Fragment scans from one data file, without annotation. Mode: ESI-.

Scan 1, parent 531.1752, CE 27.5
mz_values = [96.9587]
intensity_values = [1000]

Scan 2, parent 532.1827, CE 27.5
mz_values = [61.9869]
intensity_values = [1000]

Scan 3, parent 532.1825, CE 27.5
mz_values = [61.9869]
intensity_values = [1000]

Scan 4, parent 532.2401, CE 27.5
mz_values = [61.9869,112.9867,154.9975,277.2179,496.1632,433.2219,460.1877,87.0074]
intensity_values = [1000,177,105,73,65,37,37,31]

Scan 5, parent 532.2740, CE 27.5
mz_values = [488.2837,145.0284,119.0490,117.0333,163.0392,532.2725,121.0283,454.2956,162.0312,442.2968,386.2386,489.2893]
intensity_values = [1000,785,382,321,209,121,87,62,48,38,33,33]

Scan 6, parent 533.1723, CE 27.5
mz_values = [191.0553,85.0280]
intensity_values = [1000,71]

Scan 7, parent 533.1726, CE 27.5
mz_values = [191.0553,85.0280]
intensity_values = [1000,68]

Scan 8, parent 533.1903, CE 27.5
mz_values = [96.9587]
intensity_values = [1000]

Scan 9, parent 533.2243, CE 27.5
mz_values = [165.0911,59.0124,307.1037,163.0602,473.2032,101.0230,125.0231,103.0387,71.0124,89.0230,73.0280]
intensity_values = [1000,160,131,93,88,72,57,56,53,48,42]

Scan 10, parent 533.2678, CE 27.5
mz_values = [400.9508,518.2197,292.2825,102.0897,172.8377,275.1195,160.1582,148.1511,59.0124,189.0220,99.0801,52.9120]
intensity_values = [1000,979,809,801,790,776,755,751,748,717,705,590]

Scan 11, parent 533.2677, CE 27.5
mz_values = [305.2480,152.9955,59.0124,374.7891,164.1017,148.0055,219.2482,96.9588]
intensity_values = [1000,975,418,406,394,379,374,345]

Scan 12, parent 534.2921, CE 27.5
mz_values = [173.0446,534.2923,93.0331,313.2022,360.2395,59.0124,301.2021,496.2636,325.2024,137.0233,155.0338,111.0438,71.0124,67.0175,354.1061]
intensity_values = [1000,527,294,147,106,95,95,86,75,66,66,64,51,46,35]

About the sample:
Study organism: Ginkgo biloba
Acquired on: Q Exactive
Study: Reference metabolome of Ginkgo biloba, several tissues, redundant spectra removed
